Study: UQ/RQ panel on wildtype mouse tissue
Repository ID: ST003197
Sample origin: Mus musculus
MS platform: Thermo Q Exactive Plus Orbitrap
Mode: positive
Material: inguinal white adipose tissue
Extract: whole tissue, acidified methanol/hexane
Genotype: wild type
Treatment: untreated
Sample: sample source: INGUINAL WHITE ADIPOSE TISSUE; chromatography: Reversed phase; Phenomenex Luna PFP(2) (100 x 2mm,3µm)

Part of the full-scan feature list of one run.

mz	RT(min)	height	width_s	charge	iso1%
888.8	7.47	2.3e4	35	-	-
774.6	7.47	1.6e4	4	-	-
833.6	7.47	1.2e4	51	-	-
611.6	7.47	1.0e4	6	-	-
765.5	7.47	1.0e4	15	-	-
862.7	7.47	9.6e3	9	-	-
766.6	7.49	1.7e4	3	-	-
617.5	7.49	1.0e4	20	-	-
643.5	7.49	9.7e3	4	-	-
873.7	7.50	4.5e4	14	-	-
638.6	7.50	1.5e4	5	-	-
659.5	7.50	1.5e4	7	-	-
614.8	7.50	1.0e4	7	-	-
646.7	7.50	9.3e3	2	-	-
668.6	7.51	2.4e4	4	-	-
644.5	7.51	2.3e4	34	-	-
830.6	7.51	1.2e4	21	-	-
700.6	7.51	9.9e3	10	-	-
628.5	7.52	2.4e4	23	-	-
686.4	7.52	2.1e4	9	-	-
857.7	7.52	1.9e4	14	-	-
726.5	7.52	1.2e4	5	-	-
697.6	7.52	1.1e4	10	-	-
917.3	7.52	8.8e3	10	-	-
610.6	7.53	2.2e4	7	1	38
661.5	7.53	1.2e4	25	-	-
771.6	7.54	8.9e3	6	-	-
696.7	7.56	1.7e4	6	-	-
851.8	7.57	3.2e4	6	-	-
613.6	7.57	2.6e4	6	-	-
916.3	7.57	1.5e4	12	-	-
875.8	7.57	8.9e3	17	-	-
916.7	7.58	2.8e4	38	-	-
829.6	7.58	1.2e4	7	-	-
643.5	7.58	9.6e3	3	-	-
774.6	7.59	1.4e4	6	-	-
667.5	7.59	1.4e4	15	-	-
797.6	7.60	1.4e4	7	-	-
771.6	7.60	1.0e4	4	-	-
659.5	7.61	1.6e4	2	-	-
943.7	7.62	2.1e4	9	-	-
687.5	7.62	1.1e4	36	-	-
684.4	7.62	9.4e3	35	-	-
697.7	7.64	1.5e4	6	-	-
617.5	7.64	1.1e4	4	-	-
700.5	7.64	9.0e3	7	-	-
879.8	7.65	2.3e4	32	-	-
604.6	7.65	2.2e4	4	-	-
833.6	7.65	1.2e4	7	1	54
657.5	7.66	1.8e4	12	-	-
853.7	7.66	1.4e4	25	-	-
639.6	7.66	1.4e4	7	-	-
771.6	7.66	1.0e4	8	-	-
676.5	7.66	9.2e3	22	-	-
613.6	7.67	2.2e4	5	-	-
666.6	7.68	2.2e4	35	-	-
972.7	7.68	9.8e3	26	-	-
668.6	7.69	3.9e4	11	1	47
696.7	7.69	3.8e4	13	1	46
766.6	7.70	1.7e4	3	-	-
643.5	7.70	8.9e3	9	-	-
657.5	7.71	2.0e4	6	-	-
732.6	7.71	2.0e4	72	-	-
601.5	7.71	1.8e4	12	-	-
743.6	7.71	1.2e4	9	-	-
805.6	7.71	1.1e4	6	-	-
646.7	7.71	1.0e4	8	-	-
741.6	7.71	9.4e3	22	-	-
719.5	7.71	9.2e3	44	-	-
780.6	7.71	9.2e3	30	-	-
640.6	7.72	2.1e4	34	1	46
797.6	7.72	1.9e4	75	-	-
668.6	7.73	4.0e4	4	1	47
613.6	7.73	3.1e4	4	1	39
628.5	7.73	2.3e4	11	1	46
900.8	7.73	1.7e4	11	-	-
667.6	7.73	1.1e4	15	-	-
611.6	7.73	1.0e4	15	-	-
854.7	7.73	9.9e3	7	-	-
600.5	7.74	1.7e4	2	-	-
773.6	7.75	2.6e4	16	1	55
830.6	7.75	1.1e4	7	-	-
833.4	7.75	9.3e3	18	-	-
801.6	7.77	3.0e4	57	-	-
874.8	7.77	2.2e4	27	-	-
916.8	7.77	1.3e4	15	-	-
829.6	7.77	1.2e4	11	-	-
682.8	7.77	8.9e3	8	1	56
725.5	7.77	8.8e3	25	-	-
613.6	7.78	2.8e4	7	-	-
943.7	7.78	2.4e4	14	-	-
773.6	7.78	1.9e4	6	1	72
843.7	7.78	1.8e4	26	-	-
789.6	7.78	1.7e4	8	-	-
757.6	7.78	1.6e4	12	-	-
601.5	7.78	1.6e4	3	-	-
771.6	7.78	1.4e4	5	-	-
979.7	7.78	1.1e4	10	-	-
860.7	7.78	1.1e4	25	-	-
662.7	7.78	9.9e3	15	1	47
687.5	7.78	9.2e3	4	-	-
862.6	7.78	9.0e3	29	-	-
779.6	7.78	8.9e3	34	-	-
668.6	7.79	4.0e4	4	-	-
610.6	7.79	3.2e4	6	-	-
638.6	7.79	2.9e4	26	-	-
659.5	7.79	1.6e4	7	-	-
815.6	7.79	1.4e4	6	-	-
831.6	7.79	1.2e4	15	-	-
646.8	7.79	9.6e3	6	-	-
649.4	7.80	2.1e4	5	-	-
877.7	7.80	1.9e4	14	-	-
890.8	7.81	2.5e4	12	-	-
697.7	7.81	1.5e4	7	-	-
664.6	7.81	8.8e3	28	-	-
694.5	7.84	9.8e3	36	-	-
665.5	7.85	4.0e4	32	1	54
659.5	7.85	1.4e4	8	-	-
631.6	7.85	9.1e3	10	-	-
604.5	7.86	2.9e4	16	-	-
787.6	7.86	2.2e4	9	-	-
757.6	7.86	1.6e4	11	1	74
646.7	7.86	1.1e4	3	-	-
875.7	7.86	1.0e4	12	-	-
864.8	7.87	9.4e3	12	-	-
668.6	7.88	3.9e4	4	-	-
601.5	7.88	1.6e4	7	-	-
719.5	7.88	1.1e4	12	-	-
833.6	7.88	1.0e4	8	1	75
862.7	7.88	9.6e3	27	-	-
628.5	7.90	2.4e4	12	-	-
710.5	7.90	1.7e4	19	-	-
743.5	7.90	1.0e4	7	-	-
610.6	7.91	2.6e4	10	-	-
766.6	7.91	2.1e4	4	-	-
697.6	7.91	1.3e4	5	-	-
668.6	7.92	3.7e4	2	-	-
857.6	7.92	2.4e4	3	-	-
815.6	7.92	1.5e4	10	-	-
797.6	7.92	1.3e4	9	-	-
771.6	7.92	1.3e4	7	1	75
904.7	7.92	1.1e4	7	-	-
644.5	7.93	2.6e4	19	-	-
829.5	7.93	1.1e4	7	-	-
784.6	7.93	1.1e4	4	-	-
774.6	7.95	1.5e4	9	-	-
697.7	7.95	1.5e4	5	-	-
781.6	7.95	1.0e4	7	-	-
818.6	7.95	9.1e3	4	-	-
714.7	7.96	1.0e4	6	-	-
661.5	7.97	1.2e4	7	-	-
807.6	7.97	9.8e3	46	-	-
668.6	7.98	3.4e4	4	-	-
610.6	7.98	3.2e4	6	-	-
857.7	7.98	2.3e4	4	-	-
698.7	7.98	9.4e3	9	-	-
794.6	7.98	9.0e3	28	-	-
615.6	7.99	4.2e4	6	-	-
696.7	7.99	2.8e4	4	-	-
657.5	7.99	1.4e4	3	-	-
900.8	7.99	1.4e4	3	-	-
970.7	7.99	1.4e4	4	-	-
659.5	7.99	1.4e4	4	-	-
771.6	7.99	1.0e4	5	-	-
833.6	8.00	1.2e4	3	-	-
843.7	8.01	1.9e4	6	-	-
783.6	8.01	1.5e4	22	-	-
682.7	8.01	1.0e4	9	-	-
943.7	8.01	2.4e4	8	1	63
604.6	8.01	2.0e4	1	-	-
646.8	8.01	1.3e4	7	-	-
774.6	8.01	1.3e4	1	-	-
817.5	8.01	1.1e4	28	-	-
951.3	8.01	8.7e3	2	-	-
903.8	8.01	1.5e4	5	-	-
757.6	8.01	1.5e4	2	-	-
704.5	8.01	1.4e4	11	-	-
817.6	8.01	1.2e4	25	-	-
641.6	8.01	1.1e4	1	-	-
611.6	8.01	1.1e4	3	-	-
714.5	8.01	1.0e4	22	-	-
833.5	8.01	9.9e3	6	-	-
714.7	8.01	9.2e3	2	-	-
668.6	8.02	3.5e4	2	-	-
613.6	8.02	2.8e4	8	1	46
857.6	8.02	2.5e4	1	-	-
877.7	8.02	1.4e4	4	-	-
900.8	8.02	1.4e4	2	-	-
829.6	8.02	1.3e4	6	-	-
662.7	8.02	1.0e4	6	-	-
771.6	8.02	1.0e4	2	-	-
840.7	8.02	1.6e4	5	-	-
757.6	8.02	1.5e4	1	-	-
888.7	8.02	1.4e4	6	-	-
657.5	8.03	1.5e4	3	-	-
661.5	8.03	1.2e4	4	-	-
613.6	8.03	2.7e4	3	-	-
787.6	8.03	2.4e4	24	-	-
877.7	8.03	1.8e4	2	-	-
797.6	8.03	1.3e4	1	-	-
611.6	8.03	1.1e4	2	-	-
943.7	8.03	2.0e4	2	-	-
731.6	8.03	1.9e4	39	-	-
817.5	8.03	1.2e4	5	-	-
641.6	8.03	8.7e3	2	-	-
628.5	8.04	2.3e4	2	-	-
774.6	8.04	1.6e4	2	-	-
616.6	8.04	2.7e4	55	-	-
610.6	8.04	2.5e4	3	-	-
638.6	8.04	2.4e4	2	-	-
829.6	8.04	1.2e4	1	-	-
656.5	8.04	9.8e3	3	-	-
797.6	8.04	1.6e4	21	-	-
757.6	8.04	1.5e4	2	-	-
815.6	8.04	1.4e4	3	-	-
850.7	8.04	9.0e3	3	-	-
900.8	8.04	1.3e4	1	-	-
637.4	8.04	8.9e3	6	-	-
843.7	8.05	1.6e4	5	-	-
610.6	8.05	1.4e4	1	-	-
903.7	8.05	1.7e4	2	-	-
771.6	8.05	1.3e4	3	-	-
973.7	8.05	1.0e4	5	-	-
696.6	8.05	2.9e4	1	-	-
874.8	8.05	1.6e4	7	-	-
659.5	8.05	1.4e4	1	-	-
744.6	8.05	1.1e4	2	-	-
780.6	8.05	9.2e3	4	-	-
900.7	8.06	1.3e4	2	-	-
975.8	8.06	1.2e4	5	-	-
729.5	8.06	9.8e3	21	-	-
725.5	8.06	9.6e3	2	-	-
628.5	8.06	2.2e4	2	-	-
829.6	8.06	1.2e4	1	-	-
852.7	8.06	9.6e3	6	-	-
943.7	8.06	2.5e4	1	-	-
927.2	8.06	3.3e4	13	-	-
857.7	8.06	2.8e4	7	-	-
859.7	8.06	2.2e4	63	-	-
930.2	8.06	1.9e4	7	1	71
601.5	8.06	1.8e4	4	-	-
961.7	8.06	1.6e4	4	1	53
873.7	8.06	1.3e4	3	-	-
900.8	8.06	1.3e4	3	-	-
795.6	8.06	1.2e4	3	-	-
703.5	8.06	1.2e4	2	-	-
972.7	8.06	1.1e4	5	-	-
662.7	8.06	9.7e3	1	-	-
643.5	8.06	9.6e3	3	-	-
862.7	8.06	9.6e3	5	-	-
714.7	8.06	9.2e3	2	-	-
876.8	8.07	8.9e3	1	-	-
668.6	8.07	3.8e4	2	-	-
929.2	8.07	2.9e4	12	-	-
948.3	8.07	2.3e4	11	-	-
943.7	8.07	2.1e4	1	-	-
657.5	8.07	1.8e4	1	-	-
854.7	8.07	1.0e4	3	-	-
818.6	8.07	9.7e3	3	-	-
676.5	8.07	8.9e3	5	-	-
696.7	8.07	2.8e4	1	1	50
656.5	8.07	1.1e4	1	-	-
639.6	8.07	1.1e4	3	-	-
765.5	8.07	9.6e3	34	-	-
600.5	8.08	2.1e4	2	-	-
844.7	8.08	1.1e4	3	-	-
943.7	8.08	2.2e4	2	-	-
744.6	8.08	1.1e4	2	-	-
639.6	8.08	9.9e3	1	-	-
610.6	8.08	2.2e4	3	-	-
829.6	8.08	1.3e4	3	-	-
805.6	8.08	9.0e3	10	-	-
771.6	8.09	1.2e4	2	-	-
700.5	8.09	9.8e3	2	-	-
656.5	8.09	9.5e3	3	-	-
696.6	8.09	2.7e4	1	1	45
640.6	8.09	1.9e4	32	1	30
840.7	8.09	1.7e4	3	-	-
795.6	8.09	1.3e4	38	-	-
662.7	8.09	1.1e4	2	-	-
638.6	8.09	2.1e4	2	-	-
766.5	8.09	1.9e4	4	-	-
657.5	8.09	1.8e4	1	-	-
659.5	8.09	1.4e4	2	-	-
617.5	8.09	1.3e4	1	-	-
686.4	8.09	2.4e4	2	-	-
880.8	8.09	1.2e4	5	-	-
928.2	8.10	2.9e4	12	-	-
758.6	8.10	1.3e4	10	-	-
817.6	8.10	1.2e4	3	-	-
644.5	8.10	2.6e4	3	-	-
628.5	8.10	2.3e4	2	1	55
707.5	8.10	1.8e4	21	-	-
777.6	8.10	1.3e4	2	-	-
614.8	8.10	1.1e4	7	-	-
771.6	8.10	1.0e4	3	-	-
877.7	8.10	1.3e4	2	-	-
874.8	8.10	1.2e4	1	-	-
950.3	8.11	1.9e4	12	1	64
639.6	8.11	9.6e3	1	-	-
668.6	8.11	3.3e4	2	-	-
657.5	8.11	1.6e4	2	-	-
843.7	8.11	1.4e4	1	-	-
888.7	8.11	1.3e4	5	-	-
816.6	8.11	1.0e4	5	-	-
610.2	8.11	1.0e4	6	-	-
804.6	8.11	9.1e3	20	-	-
611.6	8.11	8.9e3	1	-	-
696.7	8.11	2.4e4	2	1	55
706.5	8.12	2.4e4	11	-	-
877.7	8.12	1.1e4	3	-	-
903.7	8.12	1.5e4	3	-	-
601.5	8.12	1.2e4	1	1	50
774.6	8.12	1.2e4	1	-	-
943.7	8.12	2.1e4	3	-	-
911.3	8.12	1.8e4	10	-	-
705.5	8.12	1.7e4	16	-	-
977.8	8.12	1.6e4	11	1	63
900.7	8.12	1.3e4	1	-	-
790.6	8.12	1.0e4	2	-	-
993.7	8.12	9.7e3	12	-	-
702.4	8.13	2.8e4	11	1	32
610.6	8.13	2.7e4	1	-	-
659.5	8.13	1.5e4	3	-	-
704.5	8.13	1.3e4	10	-	-
646.7	8.13	1.1e4	1	-	-
696.6	8.13	2.4e4	1	-	-
638.6	8.13	2.4e4	1	-	-
631.6	8.13	2.0e4	4	1	61
601.5	8.13	1.4e4	5	1	41
661.5	8.13	1.3e4	3	-	-
930.9	8.13	2.3e4	7	1	74
600.5	8.13	1.5e4	1	-	-
745.6	8.13	9.2e3	1	-	-
628.5	8.14	2.6e4	5	-	-
949.3	8.14	2.2e4	11	-	-
668.6	8.14	3.6e4	3	-	-
656.5	8.14	1.1e4	1	-	-
772.6	8.14	1.0e4	3	-	-
613.6	8.14	2.5e4	3	-	-
639.6	8.14	1.2e4	2	-	-
817.5	8.14	1.2e4	13	-	-
874.8	8.14	1.1e4	3	-	-
900.7	8.15	1.1e4	3	-	-
696.6	8.15	2.2e4	1	-	-
661.5	8.15	1.3e4	2	-	-
843.7	8.15	1.2e4	1	-	-
641.6	8.15	1.0e4	1	-	-
656.5	8.15	9.6e3	1	1	53
975.8	8.15	9.4e3	5	-	-
638.6	8.15	2.0e4	1	-	-
744.6	8.15	1.1e4	2	-	-
631.6	8.16	2.3e4	6	-	-
696.7	8.16	2.5e4	2	1	44
757.6	8.16	1.7e4	6	-	-
843.7	8.16	1.4e4	1	1	74
971.8	8.16	1.3e4	2	-	-
833.6	8.16	1.0e4	2	-	-
644.5	8.16	2.4e4	7	-	-
628.6	8.16	1.7e4	3	-	-
657.5	8.16	1.5e4	3	-	-
659.5	8.16	1.2e4	1	-	-
900.8	8.16	1.2e4	3	-	-
646.7	8.16	1.0e4	1	-	-
610.6	8.17	2.3e4	3	-	-
638.6	8.17	1.8e4	1	-	-
771.6	8.17	1.3e4	2	-	-
668.6	8.17	3.3e4	2	-	-
613.6	8.17	2.9e4	3	-	-
601.5	8.17	1.3e4	2	-	-
970.8	8.17	1.2e4	9	-	-
862.7	8.17	9.7e3	4	-	-
858.7	8.17	1.7e4	2	-	-
843.7	8.17	1.4e4	2	-	-
833.5	8.17	8.9e3	19	1	81
874.8	8.17	1.3e4	1	-	-
877.7	8.17	1.1e4	1	-	-
818.6	8.18	8.9e3	4	-	-
930.9	8.18	1.9e4	3	-	-
646.8	8.18	1.4e4	2	-	-
744.6	8.18	1.3e4	1	-	-
697.6	8.18	1.2e4	1	1	66
662.7	8.18	9.4e3	3	-	-
807.6	8.18	9.3e3	3	-	-
848.7	8.18	9.1e3	4	-	-
730.6	8.19	1.5e4	9	-	-
874.8	8.19	1.3e4	3	-	-
639.6	8.19	9.3e3	2	-	-
779.6	8.19	8.9e3	4	-	-
766.6	8.19	1.6e4	1	-	-
682.5	8.19	1.6e4	18	-	-
758.6	8.19	9.7e3	1	-	-
668.6	8.19	3.2e4	3	-	-
943.7	8.19	2.3e4	6	-	-
638.6	8.19	1.9e4	1	-	-
877.7	8.19	1.4e4	1	-	-
904.8	8.20	4.2e4	3	-	-
857.7	8.20	2.2e4	3	-	-
774.6	8.20	1.6e4	7	-	-
657.5	8.20	1.4e4	1	-	-
